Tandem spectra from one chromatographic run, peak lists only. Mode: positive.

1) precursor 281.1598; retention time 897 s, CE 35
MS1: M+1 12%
119.047, 79; 190.913, 73; 200.168, 56; 235.018, 72; 236.801, 56; 245.196, 78; 263.071, 74; 264.071, 71; 265.092, 83; 272.171, 100

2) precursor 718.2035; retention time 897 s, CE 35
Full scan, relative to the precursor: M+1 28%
273.094, 100; 283.986, 7; 417.063, 7; 434.920, 59; 555.954, 52; 596.898, 8

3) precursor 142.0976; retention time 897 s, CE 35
69.019, 4; 97.969, 100; 113.978, 23; 124.109, 90; 125.152, 10

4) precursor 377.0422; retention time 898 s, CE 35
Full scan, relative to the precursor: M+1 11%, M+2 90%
308.135, 38; 309.044, 100

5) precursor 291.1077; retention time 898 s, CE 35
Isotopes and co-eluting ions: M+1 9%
129.038, 100

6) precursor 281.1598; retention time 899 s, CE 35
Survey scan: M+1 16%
86.105, 46; 119.107, 23; 200.105, 37; 235.031, 36; 237.217, 60; 245.021, 55; 263.074, 100; 264.227, 41; 265.016, 60; 266.222, 26

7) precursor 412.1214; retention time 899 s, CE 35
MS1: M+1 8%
179.032, 7; 205.087, 4; 217.083, 8; 235.073, 62; 283.013, 15; 308.106, 81; 343.925, 5; 346.102, 66; 364.009, 100

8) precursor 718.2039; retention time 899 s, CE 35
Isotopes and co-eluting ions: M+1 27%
273.079, 100; 284.040, 7; 315.090, 4; 339.180, 4; 417.160, 6; 434.953, 61; 555.890, 56; 596.832, 7

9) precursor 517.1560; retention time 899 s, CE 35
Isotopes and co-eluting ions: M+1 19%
163.078, 100; 307.141, 9; 324.093, 4; 324.895, 48

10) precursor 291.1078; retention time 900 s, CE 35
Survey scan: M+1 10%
129.062, 100

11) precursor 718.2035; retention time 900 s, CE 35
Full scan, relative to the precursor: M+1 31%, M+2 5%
273.122, 100; 284.172, 8; 417.158, 6; 434.366, 4; 435.029, 59; 555.917, 52; 596.845, 6

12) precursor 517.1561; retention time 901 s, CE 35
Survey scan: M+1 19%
163.045, 100; 307.101, 9; 324.808, 52

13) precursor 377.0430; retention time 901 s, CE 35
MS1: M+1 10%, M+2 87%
307.972, 31; 309.001, 100

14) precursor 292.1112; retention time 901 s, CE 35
122.098, 5; 129.087, 56; 130.085, 55; 238.124, 7; 256.317, 25; 274.184, 100; 275.148, 17; 283.307, 5

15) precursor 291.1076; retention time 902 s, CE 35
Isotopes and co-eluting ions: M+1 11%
129.024, 100

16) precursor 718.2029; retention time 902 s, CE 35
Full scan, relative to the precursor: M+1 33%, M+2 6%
273.143, 100; 284.039, 7; 315.121, 4; 417.145, 6; 434.987, 55; 555.947, 47; 596.968, 6

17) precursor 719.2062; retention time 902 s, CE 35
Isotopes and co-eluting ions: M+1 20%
273.072, 100; 274.116, 83; 284.110, 9; 285.051, 4; 418.101, 6; 434.974, 35; 435.940, 63; 556.143, 25; 557.035, 60; 598.094, 9

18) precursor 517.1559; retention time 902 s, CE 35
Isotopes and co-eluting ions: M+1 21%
163.066, 100; 307.121, 7; 324.218, 8; 325.029, 45

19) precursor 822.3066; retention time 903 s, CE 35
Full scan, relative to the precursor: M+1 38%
321.146, 5; 336.217, 4; 338.971, 9; 444.181, 10; 462.174, 10; 480.198, 39; 498.259, 100; 660.381, 8; 786.337, 8; 804.127, 34

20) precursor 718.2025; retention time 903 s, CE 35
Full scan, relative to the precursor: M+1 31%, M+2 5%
273.059, 100; 284.184, 5; 315.059, 4; 417.035, 7; 434.980, 47; 555.841, 40; 596.958, 7

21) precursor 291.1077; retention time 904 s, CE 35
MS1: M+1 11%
129.076, 100

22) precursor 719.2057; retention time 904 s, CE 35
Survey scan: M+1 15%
273.150, 100; 274.133, 88; 418.048, 8; 434.968, 31; 436.003, 52; 555.943, 12; 556.905, 57; 597.384, 6; 598.163, 8

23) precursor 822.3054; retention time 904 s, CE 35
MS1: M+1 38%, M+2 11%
321.170, 6; 338.977, 10; 444.218, 10; 462.207, 10; 480.129, 33; 498.142, 100; 642.089, 5; 660.258, 8; 786.248, 5; 804.235, 34

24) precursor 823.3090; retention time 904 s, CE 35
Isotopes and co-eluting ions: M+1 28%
339.131, 7; 445.321, 7; 463.213, 13; 480.149, 20; 481.278, 30; 498.103, 46; 499.148, 100; 643.219, 8; 787.295, 7; 805.159, 50

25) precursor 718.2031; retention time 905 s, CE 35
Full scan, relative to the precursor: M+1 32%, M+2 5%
273.121, 100; 416.999, 5; 434.928, 36; 555.857, 31; 597.076, 5

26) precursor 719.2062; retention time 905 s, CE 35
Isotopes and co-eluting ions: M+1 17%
273.139, 100; 274.196, 93; 418.132, 5; 434.945, 27; 435.997, 40; 555.945, 10; 556.951, 38; 597.196, 4; 598.050, 12

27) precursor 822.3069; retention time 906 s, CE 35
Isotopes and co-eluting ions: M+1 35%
321.081, 7; 339.014, 19; 444.098, 9; 462.215, 14; 480.246, 36; 498.134, 100; 642.168, 8; 660.154, 9; 786.274, 5; 804.166, 37

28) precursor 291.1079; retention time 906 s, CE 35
175.221, 13; 177.191, 12; 217.079, 36; 218.956, 12; 237.244, 36; 245.166, 33; 255.154, 29; 262.963, 9; 268.775, 10; 273.161, 100

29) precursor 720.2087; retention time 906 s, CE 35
273.059, 100; 274.075, 32; 275.177, 25; 434.943, 25; 435.989, 10; 436.989, 17; 557.160, 10; 558.072, 23; 599.033, 5

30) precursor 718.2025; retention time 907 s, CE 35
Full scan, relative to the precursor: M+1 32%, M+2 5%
273.073, 100; 435.024, 30; 555.869, 21; 596.975, 7

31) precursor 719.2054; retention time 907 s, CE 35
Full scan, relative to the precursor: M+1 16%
273.103, 100; 274.106, 84; 418.148, 4; 434.954, 25; 436.027, 36; 555.894, 11; 557.003, 35; 598.067, 11

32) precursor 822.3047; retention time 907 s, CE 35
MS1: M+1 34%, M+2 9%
321.247, 16; 336.181, 6; 339.062, 34; 444.192, 9; 462.234, 11; 480.254, 29; 498.160, 100; 660.281, 8; 663.147, 10; 804.076, 31

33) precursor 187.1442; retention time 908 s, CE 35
97.023, 23; 114.982, 30; 125.052, 37; 141.132, 75; 145.173, 36; 145.999, 78; 151.188, 44; 157.135, 70; 159.128, 41; 169.124, 100

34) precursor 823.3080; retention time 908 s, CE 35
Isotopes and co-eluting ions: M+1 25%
321.082, 21; 339.040, 36; 340.063, 16; 463.248, 12; 480.027, 14; 481.180, 24; 498.117, 71; 499.151, 100; 664.147, 17; 805.269, 46

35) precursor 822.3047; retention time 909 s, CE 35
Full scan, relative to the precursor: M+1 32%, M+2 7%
321.168, 21; 336.184, 7; 339.026, 49; 444.253, 11; 462.046, 8; 480.194, 27; 498.091, 100; 660.025, 6; 663.046, 14; 804.107, 30

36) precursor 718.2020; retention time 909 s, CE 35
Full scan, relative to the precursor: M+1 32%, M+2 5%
273.123, 100; 434.890, 27; 555.949, 20; 597.125, 5

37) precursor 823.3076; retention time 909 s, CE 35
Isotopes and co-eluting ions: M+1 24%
321.268, 20; 322.279, 20; 339.033, 38; 340.074, 31; 480.036, 23; 481.089, 24; 498.199, 75; 499.242, 100; 664.123, 15; 805.256, 52

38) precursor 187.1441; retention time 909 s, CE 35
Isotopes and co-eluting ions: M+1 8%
130.985, 11; 141.123, 12; 143.085, 22; 145.905, 21; 154.898, 9; 159.059, 20; 166.177, 10; 169.145, 100; 170.095, 16; 178.230, 26

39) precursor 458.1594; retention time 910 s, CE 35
179.141, 8; 308.063, 100; 329.089, 8

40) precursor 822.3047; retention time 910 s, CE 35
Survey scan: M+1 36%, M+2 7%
321.155, 21; 336.241, 6; 339.062, 39; 444.275, 8; 462.176, 8; 480.100, 27; 498.105, 100; 660.183, 6; 663.068, 10; 804.045, 31

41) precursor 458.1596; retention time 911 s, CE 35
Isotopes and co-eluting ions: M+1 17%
179.098, 9; 308.112, 100; 328.936, 7

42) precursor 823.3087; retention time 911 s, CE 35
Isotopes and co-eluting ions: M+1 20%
321.192, 12; 322.242, 13; 339.031, 38; 340.068, 34; 445.176, 11; 481.130, 21; 498.146, 51; 499.198, 100; 664.008, 14; 805.180, 43

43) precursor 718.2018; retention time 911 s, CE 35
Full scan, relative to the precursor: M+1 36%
273.114, 100; 417.226, 6; 434.911, 31; 556.000, 26; 597.002, 8

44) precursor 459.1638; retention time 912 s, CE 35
179.042, 12; 180.125, 5; 308.165, 78; 309.144, 100; 329.026, 5; 330.098, 9

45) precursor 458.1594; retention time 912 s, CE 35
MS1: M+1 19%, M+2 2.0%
179.107, 9; 308.078, 100; 329.038, 8

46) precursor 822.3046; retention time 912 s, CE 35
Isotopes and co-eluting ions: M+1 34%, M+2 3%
321.210, 25; 338.977, 45; 444.228, 10; 462.130, 8; 480.192, 30; 498.128, 100; 660.103, 7; 663.020, 10; 786.128, 7; 804.191, 34

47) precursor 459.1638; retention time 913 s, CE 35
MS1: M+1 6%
179.033, 9; 180.135, 5; 308.148, 89; 309.121, 100; 328.981, 5; 329.969, 10

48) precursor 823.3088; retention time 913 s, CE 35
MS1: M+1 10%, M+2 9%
321.225, 23; 322.160, 23; 338.933, 44; 340.114, 44; 480.108, 20; 481.176, 22; 498.074, 71; 499.083, 100; 664.040, 20; 805.104, 66

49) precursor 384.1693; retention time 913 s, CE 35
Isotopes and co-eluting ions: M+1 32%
205.148, 22; 222.085, 100; 366.096, 5

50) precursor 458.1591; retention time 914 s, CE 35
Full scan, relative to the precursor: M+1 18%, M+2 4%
179.054, 9; 308.067, 100; 328.965, 8

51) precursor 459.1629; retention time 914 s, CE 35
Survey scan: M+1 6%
179.137, 10; 180.138, 4; 308.106, 76; 309.074, 100; 329.351, 5; 330.066, 9

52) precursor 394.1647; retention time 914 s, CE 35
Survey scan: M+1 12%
162.119, 14; 248.081, 48; 265.091, 100; 319.189, 10

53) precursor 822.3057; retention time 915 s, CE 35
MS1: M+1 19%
303.050, 7; 321.143, 31; 339.098, 45; 444.193, 16; 462.308, 9; 480.137, 28; 498.150, 100; 660.140, 10; 663.052, 15; 804.178, 38

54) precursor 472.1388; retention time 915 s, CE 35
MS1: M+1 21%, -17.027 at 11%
162.056, 24; 163.013, 5; 179.110, 83; 233.058, 4; 308.063, 100; 343.041, 47; 397.046, 7

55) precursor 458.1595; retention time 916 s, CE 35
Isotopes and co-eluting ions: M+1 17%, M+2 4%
179.138, 8; 308.115, 100; 328.987, 9

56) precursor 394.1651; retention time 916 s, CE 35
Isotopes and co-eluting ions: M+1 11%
162.074, 15; 248.028, 50; 265.092, 100; 319.207, 10

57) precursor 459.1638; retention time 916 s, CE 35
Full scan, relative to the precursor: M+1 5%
179.081, 13; 180.144, 6; 308.161, 82; 309.123, 100; 329.961, 11

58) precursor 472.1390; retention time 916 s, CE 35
162.093, 22; 179.065, 86; 308.125, 100; 342.959, 52; 397.174, 7

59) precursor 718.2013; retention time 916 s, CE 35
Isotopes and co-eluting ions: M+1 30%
273.121, 100; 417.246, 5; 435.104, 13; 555.922, 38; 596.905, 5

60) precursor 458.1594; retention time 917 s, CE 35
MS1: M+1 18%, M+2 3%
151.108, 4; 179.018, 9; 308.041, 100; 329.047, 9

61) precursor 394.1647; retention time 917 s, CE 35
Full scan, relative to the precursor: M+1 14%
162.092, 15; 248.120, 49; 265.074, 100; 319.156, 12

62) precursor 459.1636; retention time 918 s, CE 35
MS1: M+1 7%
179.046, 9; 180.058, 6; 308.066, 70; 309.080, 100; 328.994, 5; 329.997, 10

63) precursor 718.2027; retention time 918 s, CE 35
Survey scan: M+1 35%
273.051, 100; 435.030, 15; 555.897, 38; 596.844, 4

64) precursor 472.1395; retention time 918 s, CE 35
162.102, 27; 179.062, 87; 308.100, 100; 342.947, 58; 397.052, 8

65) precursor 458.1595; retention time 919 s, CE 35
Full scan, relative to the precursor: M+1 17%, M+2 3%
179.070, 9; 308.067, 100; 329.171, 8

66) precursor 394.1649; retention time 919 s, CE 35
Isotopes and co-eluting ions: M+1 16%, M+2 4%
162.025, 15; 248.132, 48; 265.075, 100; 319.120, 9

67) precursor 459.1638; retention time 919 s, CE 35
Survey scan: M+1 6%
179.082, 12; 180.077, 5; 308.158, 81; 309.124, 100; 328.969, 5; 330.076, 11

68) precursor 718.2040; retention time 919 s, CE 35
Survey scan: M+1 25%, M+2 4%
273.138, 100; 417.142, 4; 434.970, 14; 555.913, 38; 596.867, 6

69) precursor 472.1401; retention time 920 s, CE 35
162.123, 24; 179.042, 85; 233.064, 5; 308.125, 100; 343.060, 55; 397.140, 7

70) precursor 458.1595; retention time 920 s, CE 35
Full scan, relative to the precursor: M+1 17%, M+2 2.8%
179.033, 8; 308.061, 100; 329.036, 9

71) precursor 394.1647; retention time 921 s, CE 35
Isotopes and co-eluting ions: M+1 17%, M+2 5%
162.034, 14; 248.056, 40; 265.107, 100; 319.114, 8

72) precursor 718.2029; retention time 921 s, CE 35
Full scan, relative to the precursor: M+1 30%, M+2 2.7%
273.085, 100; 434.931, 15; 555.901, 29; 597.044, 7

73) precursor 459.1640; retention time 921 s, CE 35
151.114, 4; 179.054, 12; 180.138, 6; 308.149, 84; 309.130, 100; 329.011, 6; 330.032, 13

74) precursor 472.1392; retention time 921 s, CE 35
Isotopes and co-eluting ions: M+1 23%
162.112, 20; 179.057, 95; 233.098, 4; 308.115, 100; 342.935, 56; 397.159, 6

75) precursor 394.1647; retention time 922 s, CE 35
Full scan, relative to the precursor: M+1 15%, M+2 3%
162.051, 15; 247.987, 39; 265.109, 100; 319.175, 8

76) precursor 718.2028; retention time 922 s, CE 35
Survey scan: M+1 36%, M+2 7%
273.084, 100; 417.110, 4; 435.056, 16; 556.006, 18; 597.049, 6

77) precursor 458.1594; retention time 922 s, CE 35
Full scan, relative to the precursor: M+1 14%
179.033, 8; 308.091, 100; 329.098, 8

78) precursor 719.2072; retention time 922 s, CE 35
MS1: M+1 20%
273.130, 100; 274.157, 89; 418.244, 5; 435.078, 14; 435.991, 26; 556.031, 8; 556.947, 23; 597.241, 4; 598.150, 13

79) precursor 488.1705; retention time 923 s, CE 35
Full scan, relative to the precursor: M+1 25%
179.156, 5; 181.132, 5; 308.124, 100

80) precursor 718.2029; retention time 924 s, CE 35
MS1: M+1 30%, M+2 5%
273.084, 100; 434.954, 22; 555.843, 13; 596.914, 7

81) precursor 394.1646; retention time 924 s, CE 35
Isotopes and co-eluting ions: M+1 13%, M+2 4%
162.049, 12; 248.196, 36; 265.061, 100; 319.219, 9

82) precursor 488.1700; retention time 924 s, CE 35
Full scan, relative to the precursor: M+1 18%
179.064, 7; 181.128, 4; 308.103, 100

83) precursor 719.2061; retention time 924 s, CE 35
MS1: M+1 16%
273.108, 100; 274.123, 93; 418.119, 4; 434.995, 20; 436.010, 28; 556.099, 10; 557.025, 21; 598.073, 12

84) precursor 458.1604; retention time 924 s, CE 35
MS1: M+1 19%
179.103, 8; 308.093, 100; 329.048, 11

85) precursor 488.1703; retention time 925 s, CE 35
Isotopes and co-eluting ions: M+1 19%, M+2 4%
179.121, 7; 181.102, 4; 308.105, 100

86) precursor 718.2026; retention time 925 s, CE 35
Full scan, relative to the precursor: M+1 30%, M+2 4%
273.102, 100; 434.948, 24; 555.839, 15; 596.932, 8

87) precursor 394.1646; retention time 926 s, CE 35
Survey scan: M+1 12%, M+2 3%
162.012, 10; 248.021, 40; 265.069, 100; 319.129, 11

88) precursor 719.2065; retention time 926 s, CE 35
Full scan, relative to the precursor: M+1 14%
273.095, 100; 274.110, 85; 434.930, 17; 435.966, 25; 555.898, 6; 557.010, 21; 598.033, 13

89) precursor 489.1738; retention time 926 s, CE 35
179.114, 8; 308.086, 83; 309.075, 100

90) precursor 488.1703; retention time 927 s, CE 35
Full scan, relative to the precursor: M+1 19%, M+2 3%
179.085, 7; 181.166, 5; 308.117, 100

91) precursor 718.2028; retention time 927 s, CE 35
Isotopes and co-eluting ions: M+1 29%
273.049, 100; 434.954, 21; 555.943, 13; 597.017, 7

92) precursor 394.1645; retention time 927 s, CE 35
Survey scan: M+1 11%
162.084, 7; 248.037, 42; 265.076, 100; 319.189, 9

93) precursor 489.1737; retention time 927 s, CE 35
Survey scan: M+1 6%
179.061, 8; 180.099, 5; 181.076, 6; 182.179, 5; 308.090, 83; 309.133, 100

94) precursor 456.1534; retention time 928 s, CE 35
191.056, 33; 208.103, 100; 370.120, 5; 402.162, 15; 403.196, 5; 420.067, 12; 438.101, 27

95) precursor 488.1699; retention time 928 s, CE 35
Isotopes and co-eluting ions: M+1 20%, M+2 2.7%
179.144, 8; 181.116, 5; 308.106, 100

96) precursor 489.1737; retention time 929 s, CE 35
179.098, 9; 180.050, 4; 181.109, 5; 308.104, 91; 309.087, 100

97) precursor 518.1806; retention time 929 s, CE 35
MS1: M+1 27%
179.060, 9; 211.199, 10; 308.038, 100

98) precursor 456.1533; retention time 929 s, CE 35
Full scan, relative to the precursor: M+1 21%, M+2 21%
191.131, 30; 208.114, 100; 370.010, 5; 402.155, 18; 420.079, 10; 421.026, 4; 438.111, 23

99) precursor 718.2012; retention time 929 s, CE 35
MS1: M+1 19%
273.165, 100; 434.993, 25; 555.991, 14; 597.148, 6

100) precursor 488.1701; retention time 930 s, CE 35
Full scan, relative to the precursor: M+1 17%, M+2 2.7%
179.012, 7; 181.153, 5; 308.059, 100

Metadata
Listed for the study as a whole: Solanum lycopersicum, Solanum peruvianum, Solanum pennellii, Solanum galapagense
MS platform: LTQ-FT (Thermo Fisher Scientific)
Sample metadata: tissue: fruit; cultivar: LA1589; organism: Solanum pimpinellifolium
Project: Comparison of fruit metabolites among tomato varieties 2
